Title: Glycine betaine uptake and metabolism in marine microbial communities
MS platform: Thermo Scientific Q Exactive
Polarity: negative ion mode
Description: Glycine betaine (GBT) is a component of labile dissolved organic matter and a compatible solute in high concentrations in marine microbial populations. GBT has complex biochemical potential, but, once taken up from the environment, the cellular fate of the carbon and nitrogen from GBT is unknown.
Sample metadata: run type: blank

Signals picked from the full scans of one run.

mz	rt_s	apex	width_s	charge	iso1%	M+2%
118.0401	1052	5.3e5	10	-	-	-
82.0399	1052	5.3e5	5	-	-	-
186.0781	1052	4.7e5	4	-	-	-
189.0777	1052	4.6e5	9	-	-	-
162.0666	1052	4.6e5	10	-	-	-
149.0460	1052	4.4e5	4	-	-	-
138.0664	1052	4.2e5	5	-	-	-
161.0461	1052	4.0e5	7	-	-	-
121.0397	1052	3.9e5	7	-	-	-
90.0086	1052	3.9e5	19	-	-	-
97.0396	1052	3.8e5	4	-	-	-
93.0083	1052	3.5e5	5	-	-	-
137.0348	1052	3.2e5	4	-	-	-
173.0462	1052	2.9e5	20	-	-	-
152.0458	1052	2.9e5	6	-	-	-
191.0935	1052	2.6e5	6	-	-	-
96.0080	1052	2.3e5	16	-	-	-
164.0458	1052	2.1e5	15	-	-	-
113.0345	1052	2.1e5	7	-	-	-
184.0623	1052	1.7e5	17	-	-	-
201.0779	1052	1.7e5	22	-	-	-
96.0557	1052	1.6e5	27	-	-	-
127.0503	1052	1.5e5	14	-	-	-
243.1002	1052	1.5e5	9	-	-	-
100.0393	1052	1.4e5	30	-	-	-
123.0190	1052	1.4e5	9	-	-	-
174.0668	1052	1.3e5	5	-	-	-
191.0571	1052	1.1e5	8	-	-	-
164.0823	1052	9.7e4	5	-	-	-
265.9105	1053	1.7e5	47	-	-	-
229.0845	1053	7.8e4	10	-	-	-
61.0050	1053	2.8e5	8	-	-	-
249.9704	1053	1.2e5	13	-	-	-
61.0044	1054	2.9e5	24	-	-	-
304.9206	1054	1.1e5	10	-	-	-
60.9792	1055	2.3e5	44	-	-	-
162.9594	1055	7.5e4	9	-	-	-
280.9059	1057	2.3e5	14	-	-	-
146.0239	1057	8.6e4	9	-	-	-
60.9569	1058	2.6e5	17	-	-	-
101.0345	1058	8.6e4	8	-	-	-
61.9983	1059	1.9e5	7	-	-	-
253.9027	1059	1.5e5	21	-	-	-
166.0617	1059	1.3e5	14	-	-	-
223.9252	1059	8.6e4	9	-	-	-
91.0210	1062	1.9e5	64	-	-	-
96.9687	1062	1.6e5	6	-	-	-
265.9105	1062	1.6e5	9	-	-	-
88.0028	1062	1.1e5	18	-	-	-
61.0167	1063	5.0e5	9	-	-	-
256.9469	1063	1.1e5	37	-	-	-
135.0555	1066	1.4e5	17	-	-	-
110.0431	1066	1.4e5	9	-	-	-
141.0005	1066	1.3e5	13	-	-	-
61.0029	1067	2.8e5	10	-	-	-
60.9787	1067	2.1e5	22	-	-	-
60.9567	1068	3.1e5	31	-	-	-
133.0397	1068	2.1e5	15	-	-	-
119.0241	1068	2.1e5	24	-	-	-
161.0826	1068	1.3e5	24	-	-	-
60.8696	1069	6.2e5	12	-	-	-
144.0559	1069	3.0e5	21	-	-	-
173.0826	1069	2.0e5	11	-	-	-
89.0133	1069	1.4e5	28	-	-	-
105.9348	1069	1.2e5	62	-	-	-
222.9148	1070	1.4e5	57	-	-	-
166.0616	1070	1.4e5	14	-	-	-
61.0028	1075	3.7e5	12	-	-	-
304.9207	1075	1.2e5	36	-	-	-
205.1595	1076	2.6e5	38	-	-	-
112.9982	1076	1.2e5	6	-	-	-
108.0193	1077	4.0e5	13	-	-	-
108.0556	1077	1.1e5	9	-	-	-
166.0536	1077	8.6e4	7	-	-	-
117.0185	1077	8.4e4	23	-	-	-
60.8696	1079	6.3e5	13	-	-	-
80.0106	1079	1.4e5	29	-	-	-
164.0459	1079	1.2e5	7	-	-	-
72.0080	1079	1.1e5	9	-	-	-
132.9834	1080	4.3e5	118	-	-	-
87.0189	1080	1.4e5	99	-	-	-
322.9190	1080	1.2e5	15	-	-	-
214.9335	1081	9.6e4	12	-	-	-
198.9557	1082	1.5e5	9	-	-	-
186.0781	1083	4.8e5	5	-	-	-
225.0893	1083	1.7e5	14	-	-	-
203.0934	1083	1.5e5	6	-	-	-
210.0784	1083	1.3e5	7	-	-	-
84.0192	1083	1.2e5	8	-	-	-
138.0300	1083	1.0e5	7	-	-	-
100.0393	1084	1.6e5	29	-	-	-
94.0287	1085	1.3e5	18	-	-	-
141.0007	1085	1.2e5	7	-	-	-
61.0270	1086	2.7e5	39	-	-	-
173.9770	1086	1.1e5	9	-	-	-
133.0592	1087	8.9e4	5	-	-	-
61.0059	1088	2.1e5	9	-	-	-
339.9046	1088	9.1e4	7	-	-	-
253.9031	1088	9.4e4	8	-	-	-
129.0912	1089	1.1e5	4	-	-	-
61.0166	1090	7.2e5	10	-	-	-
125.0346	1091	3.4e5	9	-	-	-
166.0616	1091	1.8e5	10	-	-	-
116.0243	1091	1.7e5	17	-	-	-
96.0080	1091	1.6e5	38	-	-	-
84.0192	1091	1.6e5	10	-	-	-
110.0430	1091	1.6e5	22	-	-	-
150.0301	1091	1.6e5	37	-	-	-
101.0233	1091	1.4e5	27	-	-	-
135.0555	1091	1.3e5	16	-	-	-
146.0239	1091	1.1e5	19	-	-	-
73.0283	1092	1.7e5	46	-	-	-
245.9140	1092	1.5e5	22	-	-	-
227.9477	1093	1.8e5	26	-	-	-
61.9982	1093	1.6e5	5	-	-	-
203.9286	1093	1.4e5	24	-	-	-
65.9973	1094	3.3e5	10	-	-	-
69.0082	1094	2.1e5	10	-	-	-
146.0351	1094	2.1e5	25	-	-	-
113.0346	1094	2.0e5	10	-	-	-
96.0556	1094	1.7e5	26	-	-	-
139.0503	1094	1.6e5	25	-	-	-
127.0503	1094	1.6e5	9	-	-	-
193.0726	1094	1.6e5	9	-	-	-
158.0465	1094	1.2e5	9	-	-	-
98.0348	1094	9.7e4	13	-	-	-
160.0621	1094	9.7e4	12	-	-	-
240.9460	1095	8.1e4	7	-	-	-
198.9558	1095	8.1e4	10	-	-	-
138.0663	1096	3.0e5	14	-	-	-
140.0457	1096	1.5e5	23	-	-	-
94.0035	1096	1.4e5	9	-	-	-
188.0572	1096	1.1e5	8	-	-	-
180.0773	1096	1.0e5	8	-	-	-
148.0508	1097	6.8e5	16	-	-	-
131.0354	1097	6.3e5	14	-	-	-
118.0401	1097	5.6e5	7	-	-	-
171.0670	1097	5.5e5	14	-	-	-
157.0513	1097	4.6e5	10	-	-	-
90.0086	1097	3.4e5	11	-	-	-
114.0186	1097	2.0e5	28	-	-	-
60.8696	1098	6.3e5	9	-	-	-
175.0620	1098	4.7e5	10	-	-	-
123.0554	1098	3.7e5	15	-	-	-
144.0559	1098	2.5e5	17	-	-	-
216.0889	1098	2.2e5	24	-	-	-
93.0083	1098	2.2e5	13	-	-	-
161.0461	1098	2.2e5	12	-	-	-
173.0463	1098	2.1e5	19	-	-	-
184.0624	1098	1.8e5	17	-	-	-
151.0504	1098	1.6e5	10	-	-	-
200.0939	1098	1.5e5	9	-	-	-
165.0776	1098	1.5e5	21	-	-	-
120.0193	1098	1.5e5	8	-	-	-
108.0556	1098	1.5e5	9	-	-	-
133.0592	1098	1.4e5	15	-	-	-
174.0668	1098	1.2e5	17	-	-	-
135.0304	1098	9.7e4	5	-	-	-
60.8696	1102	5.3e5	4	-	-	-
272.9246	1103	1.5e5	29	-	-	-
294.9057	1103	8.5e4	11	-	-	-
133.9842	1104	1.6e5	36	-	-	-
61.9984	1105	2.2e5	8	-	-	-
249.9704	1105	1.3e5	43	-	-	-
257.9215	1105	1.3e5	14	-	-	-
214.9335	1105	1.2e5	21	-	-	-
173.9770	1105	1.1e5	8	-	-	-
112.9845	1105	9.1e4	7	-	-	-
166.0616	1105	2.0e5	11	-	-	-
101.0345	1105	1.1e5	31	-	-	-
107.0372	1106	1.2e5	8	-	-	-
60.8696	1108	6.2e5	8	-	-	-
69.0082	1108	1.7e5	10	-	-	-
248.9224	1108	1.5e5	40	-	-	-
245.9140	1108	1.3e5	7	-	-	-
80.0106	1110	1.3e5	20	-	-	-
88.0029	1110	1.0e5	8	-	-	-
285.9066	1111	1.0e5	9	-	-	-
227.9448	1112	1.9e5	90	-	-	-
101.0233	1112	1.2e5	6	-	-	-
123.9011	1112	1.1e5	36	-	-	-
172.9762	1113	3.1e5	19	-	-	-
304.9208	1113	1.1e5	16	-	-	-
94.0287	1113	9.7e4	6	-	-	-
339.9048	1113	9.6e4	8	-	-	-
60.8696	1114	6.7e5	11	-	-	-
61.0173	1114	4.6e5	7	-	-	-
265.9104	1114	1.8e5	43	-	-	-
206.9522	1114	1.8e5	26	-	-	-
198.9556	1114	1.0e5	13	-	-	-
63.9995	1115	1.6e5	8	-	-	-
141.0006	1116	1.4e5	11	-	-	-
114.9352	1116	1.2e5	34	-	-	-
256.9469	1119	1.3e5	10	-	-	-
61.0265	1120	2.1e5	12	-	-	-
253.9028	1120	1.4e5	13	-	-	-
230.9674	1120	7.8e4	9	-	-	-
107.0240	1121	6.3e5	6	-	-	-
124.0506	1121	6.0e5	5	-	-	-
159.0670	1121	5.9e5	7	-	-	-
150.0665	1121	5.8e5	5	-	-	-
95.0240	1121	5.5e5	5	-	-	-
82.0399	1121	5.3e5	4	-	-	-
133.0510	1121	5.2e5	9	-	-	-
90.0086	1121	4.9e5	8	-	-	-
110.0349	1121	4.6e5	5	-	-	-
65.9972	1121	4.6e5	8	-	-	-
186.0781	1121	4.5e5	12	-	-	-
162.0667	1121	4.4e5	6	-	-	-
121.0397	1121	4.4e5	7	-	-	-
111.0554	1121	3.9e5	6	-	-	-
138.0664	1121	3.7e5	6	-	-	-
177.0776	1121	3.7e5	4	-	-	-
125.0346	1121	3.6e5	6	-	-	-
161.0461	1121	3.4e5	7	-	-	-
160.0509	1121	3.3e5	8	-	-	-
111.0189	1121	3.2e5	7	-	-	-
93.0083	1121	3.2e5	9	-	-	-
84.0192	1121	2.8e5	9	-	-	-
116.0244	1121	2.6e5	7	-	-	-
146.0351	1121	2.5e5	11	-	-	-
144.0558	1121	2.5e5	17	-	-	-
117.0192	1121	2.5e5	7	-	-	-
137.0348	1121	2.4e5	9	-	-	-
173.0827	1121	2.4e5	8	-	-	-
172.0623	1121	2.4e5	32	-	-	-
164.0459	1121	2.4e5	9	-	-	-
166.0615	1121	1.9e5	16	-	-	-
150.0301	1121	1.7e5	7	-	-	-
133.0398	1121	1.6e5	18	-	-	-
84.0079	1121	1.6e5	33	-	-	-
113.0346	1121	1.6e5	7	-	-	-
216.0889	1121	1.5e5	16	-	-	-
228.0891	1121	1.5e5	9	-	-	-
189.0777	1122	3.7e5	8	-	-	-
97.0396	1122	3.0e5	7	-	-	-
152.0458	1122	2.3e5	23	-	-	-
123.0190	1122	1.5e5	15	-	-	-
72.0079	1122	1.4e5	6	-	-	-
119.0605	1122	1.2e5	9	-	-	-
108.0385	1123	1.1e5	13	-	-	-
112.9982	1127	1.3e5	9	-	-	-
60.8696	1128	7.1e5	10	-	-	-
187.0621	1128	2.9e5	4	-	-	-
146.0716	1128	2.4e5	24	-	-	-
61.0042	1128	2.1e5	9	-	-	-
94.0287	1128	9.8e4	24	-	-	-
101.0233	1129	1.5e5	22	-	-	-
157.0116	1129	1.4e5	11	-	-	-
84.0192	1129	1.3e5	9	-	-	-
265.9105	1129	1.1e5	12	-	-	-
322.9190	1129	1.0e5	6	-	-	-
122.9665	1130	7.6e4	16	-	-	-
61.0270	1131	2.7e5	16	-	-	-
249.9704	1131	1.3e5	24	-	-	-
214.9335	1131	1.3e5	26	-	-	-
256.9113	1132	1.7e5	11	-	-	-
165.0187	1132	1.0e5	10	-	-	-
173.9768	1132	7.7e4	10	-	-	-
60.9790	1133	2.7e5	36	-	-	-
256.9468	1134	1.7e5	18	-	-	-
105.9349	1134	9.2e4	12	-	-	-
161.0825	1134	8.6e4	12	-	-	-
157.0512	1135	5.0e5	5	-	-	-
107.0241	1135	4.9e5	5	-	-	-
202.0730	1135	2.8e5	7	-	-	-
161.0462	1135	2.2e5	7	-	-	-
134.0715	1135	1.3e5	21	-	-	-
248.9227	1136	1.6e5	26	-	-	-
222.9148	1136	1.2e5	10	-	-	-
232.9242	1136	9.2e4	6	-	-	-
171.1384	1139	1.4e5	26	-	-	-
322.9192	1139	1.0e5	15	-	-	-
166.0537	1141	1.3e5	7	-	-	-
123.9011	1141	1.3e5	8	-	-	-
107.0371	1141	1.2e5	6	-	-	-
80.0105	1141	1.1e5	8	-	-	-
61.0088	1141	1.3e5	8	-	-	-
166.0618	1141	1.1e5	4	-	-	-
141.0005	1142	1.3e5	24	-	-	-
253.9031	1142	9.9e4	6	-	-	-
100.0394	1142	9.1e4	9	-	-	-
228.0889	1142	8.8e4	7	-	-	-
61.0174	1143	5.4e5	13	-	-	-
61.0268	1143	2.6e5	29	-	-	-
227.9467	1143	1.9e5	25	-	-	-
114.9352	1143	1.4e5	5	-	-	-
100.0029	1143	9.4e4	7	-	-	-
236.9150	1144	1.3e5	14	-	-	-
133.0398	1145	1.7e5	29	-	-	-
72.0080	1145	1.6e5	21	-	-	-
122.0349	1147	4.6e5	10	-	-	-
190.0731	1147	1.8e5	9	-	-	-
161.0461	1147	1.8e5	13	-	-	-
164.0458	1147	1.3e5	9	-	-	-
257.9216	1149	1.4e5	26	-	-	-
160.0509	1150	1.3e5	12	-	-	-
138.0188	1151	1.2e5	21	-	-	-
105.9349	1151	9.5e4	8	-	-	-
114.9350	1152	1.3e5	9	-	-	-
117.0183	1152	8.3e4	6	-	-	-
146.0239	1153	9.1e4	15	-	-	-
78.9177	1154	9.2e4	9	-	-	-
90.0086	1155	2.6e5	14	-	-	-
133.9842	1155	1.5e5	42	-	-	-
129.0912	1155	1.2e5	54	-	-	-
141.0005	1155	1.1e5	14	-	-	-
134.0715	1156	1.3e5	12	-	-	-
256.9468	1156	1.2e5	21	-	-	-
65.9973	1157	2.4e5	15	-	-	-
152.0458	1157	1.8e5	10	-	-	-
256.9112	1157	1.5e5	34	-	-	-
88.0028	1158	1.3e5	19	-	-	-
61.0174	1159	4.7e5	14	-	-	-
157.0116	1159	1.2e5	9	-	-	-
60.9568	1159	3.0e5	65	-	-	-
60.8696	1160	6.9e5	12	-	-	-
159.0669	1160	4.2e5	11	-	-	-
146.0716	1160	1.8e5	32	-	-	-
198.0782	1160	1.7e5	14	-	-	-
191.0571	1160	1.3e5	10	-	-	-
257.9214	1160	1.2e5	7	-	-	-
112.9845	1160	9.5e4	18	-	-	-
134.0351	1161	5.6e5	7	-	-	-
131.0354	1161	5.1e5	8	-	-	-
122.0349	1161	4.2e5	9	-	-	-
118.0400	1161	4.1e5	5	-	-	-
66.0086	1161	4.0e5	26	-	-	-
216.0890	1161	1.9e5	13	-	-	-
173.0462	1161	1.8e5	33	-	-	-
187.0621	1161	1.8e5	9	-	-	-
202.0732	1161	1.7e5	11	-	-	-
116.0244	1161	1.7e5	5	-	-	-
166.0616	1161	1.4e5	9	-	-	-
161.0462	1161	1.4e5	7	-	-	-
236.9150	1161	1.3e5	11	-	-	-
101.0345	1161	1.1e5	26	-	-	-
113.0345	1161	1.1e5	11	-	-	-
127.0503	1161	9.6e4	8	-	-	-
61.0036	1162	3.6e5	13	-	-	-
171.1384	1162	1.5e5	22	-	-	-
114.9352	1162	1.3e5	33	-	-	-
165.0187	1163	1.4e5	25	-	-	-
138.0188	1163	1.0e5	15	-	-	-
150.0301	1163	8.5e4	9	-	-	-
112.9982	1164	1.1e5	12	-	-	-
214.9333	1165	1.0e5	11	-	-	-
157.0118	1166	1.2e5	9	-	-	-
89.0232	1166	1.0e5	14	-	-	-
117.0186	1168	1.3e5	19	-	-	-
60.8696	1173	7.4e5	12	-	-	-
253.9029	1174	1.7e5	13	-	-	-
61.0268	1175	3.0e5	11	-	-	-
105.9348	1176	1.4e5	26	-	-	-
222.9147	1176	1.2e5	40	-	-	-
119.0241	1176	1.1e5	5	-	-	-
164.0458	1176	9.2e4	7	-	-	-
190.0729	1177	1.2e5	7	-	-	-
101.0233	1179	1.5e5	74	-	-	-
96.0557	1181	1.3e5	10	-	-	-
61.0271	1182	3.1e5	12	-	-	-
100.0030	1183	1.3e5	8	-	-	-
91.0209	1184	2.2e5	55	-	-	-
286.8890	1184	9.8e4	14	-	-	-
60.8696	1185	6.9e5	11	-	-	-
227.9439	1185	2.3e5	24	-	-	-
110.0431	1185	1.1e5	13	-	-	-
100.0393	1188	1.6e5	31	-	-	-
89.0233	1188	1.4e5	8	-	-	-
134.9810	1189	1.7e5	9	-	-	-
63.9995	1189	1.7e5	11	-	-	-
304.9206	1189	1.6e5	18	-	-	-
203.9285	1189	1.2e5	9	-	-	-
66.0086	1190	5.6e5	8	-	-	-
108.0193	1190	3.9e5	6	-	-	-
110.0349	1190	3.1e5	5	-	-	-
65.9973	1190	2.7e5	13	-	-	-
172.0623	1190	2.2e5	28	-	-	-
164.0459	1190	1.7e5	9	-	-	-
140.0455	1190	1.5e5	9	-	-	-
133.0398	1190	1.2e5	12	-	-	-
322.9189	1190	1.1e5	15	-	-	-
145.0511	1191	7.1e5	12	-	-	-
61.0361	1191	3.4e5	15	-	-	-
107.0240	1191	3.3e5	13	-	-	-
137.0349	1191	1.5e5	12	-	-	-
96.0080	1192	2.0e5	23	-	-	-
148.9611	1193	3.5e5	100	-	-	-
132.9834	1194	4.7e5	187	-	-	-
129.0912	1195	1.4e5	26	-	-	-
96.9687	1196	1.7e5	88	-	-	-
123.9010	1196	1.4e5	17	-	-	-
171.1384	1196	1.0e5	6	-	-	-
90.0086	1197	2.9e5	8	-	-	-
214.0816	1198	1.1e5	5	-	-	-
60.8696	1199	7.2e5	9	-	-	-
173.0826	1200	1.6e5	22	-	-	-
100.0393	1200	1.2e5	15	-	-	-
80.0105	1200	1.0e5	10	-	-	-
112.9846	1200	1.0e5	9	-	-	-
